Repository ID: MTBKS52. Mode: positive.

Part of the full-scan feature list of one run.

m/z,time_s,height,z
110.019,932,1.9e1,-
102.127,932,1.7e1,-
185.979,932,1.4e1,-
313.899,932,1.4e1,-
125.970,932,9.7e0,-
594.595,933,5.8e1,-
554.571,933,5.5e1,-
548.517,933,5.0e1,-
660.640,933,4.1e1,-
546.501,933,3.9e1,-
674.658,933,3.8e1,-
511.505,933,2.1e1,-
650.635,933,5.0e1,-
560.510,933,4.1e1,-
619.581,933,4.1e1,-
603.562,933,3.6e1,-
672.629,933,3.5e1,-
537.514,933,3.1e1,-
690.680,933,2.4e1,-
639.660,933,2.2e1,-
643.586,933,2.2e1,-
550.532,934,6.5e1,-
635.625,934,4.3e1,-
645.600,934,3.1e1,-
678.669,934,2.5e1,-
589.541,934,2.3e1,-
443.330,934,1.5e1,-
285.903,934,1.5e1,-
632.613,934,5.2e1,-
660.623,934,4.0e1,-
512.519,934,3.3e1,-
506.456,934,3.2e1,-
670.601,934,2.3e1,-
572.510,934,2.3e1,-
286.904,934,2.3e1,-
547.507,934,2.2e1,-
585.505,934,2.1e1,-
514.530,934,2.0e1,-
536.516,935,6.1e1,-
624.633,935,4.8e1,-
510.495,935,4.7e1,-
508.483,935,4.2e1,-
595.596,935,3.8e1,-
223.988,935,3.5e1,-
525.518,935,3.1e1,-
680.695,935,2.7e1,-
182.191,935,2.5e1,-
617.571,935,2.3e1,-
746.712,935,1.7e1,-
487.359,935,1.6e1,-
124.084,935,1.0e1,-
648.641,935,4.6e1,-
612.592,935,3.7e1,-
577.538,935,3.5e1,-
520.475,935,3.4e1,-
591.566,935,3.4e1,-
541.549,935,2.9e1,-
675.635,935,2.4e1,-
629.573,935,2.3e1,-
484.478,935,2.3e1,-
665.677,935,2.1e1,-
140.992,936,6.4e1,-
622.624,936,6.3e1,-
560.518,936,4.5e1,-
284.912,936,3.7e1,-
494.467,936,3.2e1,-
657.609,936,1.9e1,-
574.528,936,4.8e1,-
145.957,936,4.3e1,-
551.531,936,3.8e1,-
146.979,936,3.6e1,-
563.540,936,3.2e1,-
241.889,936,1.4e1,-
542.551,937,2.6e1,-
730.710,937,1.9e1,-
483.464,937,1.4e1,-
144.984,937,6.0e1,-
595.582,937,3.5e1,-
663.656,937,2.4e1,-
102.077,937,1.2e1,-
496.479,938,4.0e1,-
558.501,938,2.7e1,-
680.609,938,1.5e1,-
593.578,938,4.4e1,-
508.491,938,3.6e1,-
600.541,938,3.5e1,-
482.465,938,3.4e1,-
700.658,938,2.1e1,-
401.291,938,1.9e1,-
124.963,938,1.0e1,-
720.783,938,9.1e0,-
634.622,939,6.4e1,-
608.612,939,5.9e1,-
660.639,939,4.9e1,-
145.953,939,3.5e1,-
470.463,939,2.5e1,-
480.447,939,2.3e1,-
486.494,939,2.1e1,-
715.197,939,2.1e1,-
441.313,939,1.2e1,-
648.634,939,5.7e1,-
650.647,939,4.6e1,-
686.651,939,3.2e1,-
165.990,939,3.0e1,-
631.587,939,2.8e1,-
729.703,939,1.0e1,-
754.697,939,1.0e1,-
472.485,939,1.0e1,-
512.512,940,4.5e1,-
546.497,940,3.2e1,-
497.489,940,1.9e1,-
710.656,940,1.8e1,-
718.715,940,1.3e1,-
568.568,940,6.0e1,-
602.558,940,5.1e1,-
534.497,940,4.6e1,-
664.673,940,4.1e1,-
577.545,940,3.9e1,-
623.618,940,3.3e1,-
628.583,940,3.2e1,-
640.661,940,2.7e1,-
521.491,940,1.9e1,-
537.513,941,3.4e1,-
340.351,941,2.2e1,-
466.420,941,2.0e1,-
144.985,941,6.2e1,-
596.596,941,5.2e1,-
674.652,941,3.9e1,-
506.465,941,3.0e1,-
146.983,941,3.0e1,-
477.416,941,1.4e1,-
336.303,941,1.2e1,-
302.908,941,8.3e0,-
616.580,942,5.7e1,-
429.399,942,4.1e1,-
494.457,942,2.7e1,-
722.665,942,2.1e1,-
704.688,942,3.3e1,-
476.397,942,1.5e1,-
715.690,942,1.4e1,-
517.447,942,1.3e1,-
658.624,943,4.5e1,-
560.509,943,4.3e1,-
621.603,943,3.8e1,-
633.596,943,3.7e1,-
688.658,943,3.6e1,-
572.507,943,3.4e1,-
690.690,943,3.2e1,-
556.575,943,3.2e1,-
547.499,943,2.4e1,-
102.126,943,1.8e1,-
170.094,943,1.4e1,-
622.620,943,6.3e1,-
664.662,943,5.0e1,-
526.520,943,4.5e1,-
534.509,943,4.4e1,-
609.596,943,3.5e1,-
672.645,943,2.9e1,-
612.666,943,1.1e1,-
124.087,943,8.8e0,-
644.611,944,4.2e1,-
668.630,944,4.0e1,-
656.600,944,3.6e1,-
841.511,944,3.5e1,-
245.883,944,3.4e1,-
597.611,944,2.7e1,-
138.978,944,2.3e1,-
605.575,944,4.6e1,-
593.584,944,4.2e1,-
539.530,944,3.1e1,-
140.994,945,5.4e1,-
652.669,945,4.6e1,-
617.574,945,3.8e1,-
647.623,945,3.0e1,-
677.674,945,2.9e1,-
532.491,945,2.8e1,-
679.675,945,2.7e1,-
712.663,945,2.5e1,-
716.689,945,2.4e1,-
137.963,945,9.1e0,-
582.588,945,6.2e1,-
648.630,945,5.4e1,-
223.986,945,3.4e1,-
625.633,945,3.1e1,-
663.662,945,2.9e1,-
615.551,945,2.7e1,-
217.107,945,1.9e1,-
632.604,946,6.0e1,-
522.496,946,4.9e1,-
658.606,946,4.5e1,-
600.532,946,3.8e1,-
631.596,946,2.9e1,-
626.562,946,2.4e1,-
706.691,946,2.3e1,-
689.667,946,2.0e1,-
286.905,946,1.4e1,-
313.902,946,1.1e1,-
666.670,946,3.4e1,-
103.958,946,2.2e1,-
570.481,946,2.2e1,-
556.584,946,2.1e1,-
574.530,947,4.9e1,-
609.608,947,4.7e1,-
603.550,947,3.6e1,-
686.658,947,3.2e1,-
647.609,947,3.1e1,-
601.542,947,2.6e1,-
165.992,947,2.3e1,-
742.708,947,2.0e1,-
100.956,947,1.2e1,-
540.542,947,6.6e1,-
702.683,947,3.4e1,-
500.515,947,1.9e1,-
286.905,947,1.4e1,-
623.611,948,4.9e1,-
581.572,948,4.8e1,-
526.534,948,4.6e1,-
520.482,948,3.8e1,-
186.985,948,2.6e1,-
569.588,948,2.1e1,-
746.712,948,1.2e1,-
660.646,948,4.7e1,-
511.494,948,2.9e1,-
354.192,948,1.9e1,-
519.460,948,1.6e1,-
105.956,948,9.3e0,-
616.572,949,6.1e1,-
648.637,949,5.5e1,-
534.500,949,4.6e1,-
546.500,949,4.0e1,-
413.280,949,3.6e1,-
670.625,949,3.3e1,-
102.129,949,1.6e1,-
499.509,949,1.3e1,-
790.556,949,1.1e1,-
646.614,949,5.6e1,-
560.512,949,4.8e1,-
674.654,949,4.0e1,-
397.219,949,3.6e1,-
401.292,949,2.7e1,-
813.190,949,9.1e0,-
550.532,950,6.5e1,-
595.588,950,4.0e1,-
523.498,950,3.7e1,-
223.990,950,3.6e1,-
645.602,950,3.3e1,-
506.475,950,2.9e1,-
547.499,950,2.8e1,-
357.258,950,2.2e1,-
554.414,950,1.3e1,-
758.591,950,1.0e1,-
596.611,950,5.4e1,-
630.595,950,4.9e1,-
182.964,950,4.3e1,-
700.671,950,2.5e1,-
509.470,950,2.4e1,-
684.652,950,2.0e1,-
136.017,950,1.9e1,-
438.379,950,1.4e1,-
422.313,950,1.3e1,-
341.259,950,1.1e1,-
664.662,951,5.7e1,-
561.515,951,2.8e1,-
142.989,951,2.7e1,-
617.598,951,2.5e1,-
452.410,951,1.7e1,-
503.445,951,1.3e1,-
450.411,951,1.2e1,-
137.966,951,8.1e0,-
145.956,951,2.7e1,-
521.474,951,2.5e1,-
336.308,951,1.9e1,-
765.478,951,1.2e1,-
526.520,952,5.7e1,-
140.997,952,4.7e1,-
644.590,952,4.7e1,-
676.664,952,4.3e1,-
549.517,952,3.6e1,-
313.244,952,3.0e1,-
445.318,952,2.5e1,-
928.225,952,2.2e1,-
927.250,952,2.2e1,-
695.729,952,1.5e1,-
143.959,952,6.5e1,-
642.583,952,4.2e1,-
647.622,952,3.4e1,-
514.524,952,2.4e1,-
497.485,952,2.0e1,-
719.728,952,1.5e1,-
551.530,953,4.2e1,-
699.655,953,1.9e1,-
579.555,953,5.7e1,-
638.644,953,5.2e1,-
553.540,953,3.8e1,-
506.455,953,3.2e1,-
629.565,953,2.6e1,-
511.516,953,2.2e1,-
687.640,953,2.1e1,-
495.462,953,1.7e1,-
519.476,953,1.3e1,-
672.629,954,4.6e1,1
182.192,954,3.0e1,-
569.575,954,2.9e1,-
625.644,954,2.9e1,-
643.585,954,2.6e1,-
798.736,954,1.1e1,-
658.627,954,4.2e1,-
656.605,954,3.2e1,-
675.654,954,2.9e1,-
716.691,954,2.8e1,-
522.499,955,5.4e1,-
539.531,955,4.5e1,-
623.626,955,4.3e1,-
182.962,955,4.3e1,-
600.545,955,3.9e1,-
101.506,955,1.7e1,-
754.726,955,1.3e1,-
686.653,955,3.8e1,-
617.561,955,3.4e1,-
339.349,955,2.8e1,-
611.624,955,2.7e1,-
655.585,955,2.6e1,-
720.733,955,2.1e1,-
742.719,955,1.9e1,-
383.307,955,1.5e1,-
605.578,956,5.6e1,-
567.556,956,4.8e1,-
497.479,956,1.8e1,-
635.617,956,4.5e1,-
629.574,956,3.0e1,-
663.449,956,1.5e1,-
768.686,956,1.3e1,-
565.547,957,4.9e1,-
589.539,957,4.2e1,-
569.585,957,2.4e1,-
401.287,957,1.9e1,-
466.421,957,1.9e1,-
102.093,957,1.8e1,-
577.540,957,4.7e1,-
644.605,957,4.5e1,-
380.339,957,2.6e1,-
519.455,957,2.2e1,-
489.351,957,1.9e1,-
115.964,957,1.8e1,-
664.656,958,6.5e1,-
616.566,958,6.3e1,-
508.485,958,4.7e1,-
553.546,958,4.4e1,-
498.498,958,3.4e1,-
719.713,958,1.6e1,-
567.564,958,4.8e1,-
674.645,958,4.7e1,-
652.661,958,4.2e1,-
659.607,958,3.2e1,-
285.293,958,2.7e1,-
408.358,958,1.7e1,-
524.511,959,6.1e1,1
630.591,959,5.2e1,-
628.577,959,4.6e1,-
690.681,959,3.9e1,-
704.691,959,3.0e1,-
549.514,959,2.9e1,-
541.545,959,2.8e1,-
521.479,959,2.5e1,-
112.514,959,2.5e1,-
747.722,959,1.8e1,-
396.343,959,1.1e1,-
393.288,959,1.0e1,-
607.599,959,4.1e1,-
589.549,959,3.4e1,-
145.952,959,3.1e1,-
525.502,959,2.8e1,-
676.668,960,4.8e1,1
579.567,960,4.7e1,-
510.499,960,4.5e1,-
609.605,960,4.3e1,-
614.558,960,4.3e1,-
631.587,960,4.0e1,-
586.533,960,3.7e1,-
547.488,960,2.9e1,-
627.578,960,2.4e1,-
391.278,960,1.9e1,-
485.383,960,9.1e0,-
600.549,960,4.6e1,-
666.680,960,4.4e1,-
647.619,960,4.4e1,-
575.521,960,3.5e1,-
626.532,960,2.8e1,-
561.512,960,2.5e1,-
445.313,960,2.2e1,-
487.365,960,2.1e1,-
701.661,960,1.9e1,-
543.569,960,1.5e1,-
141.956,960,1.4e1,-
581.581,961,5.6e1,-
588.551,961,5.1e1,-
535.491,961,3.0e1,-
528.543,961,2.9e1,-
711.655,961,2.0e1,-
407.323,961,1.9e1,-
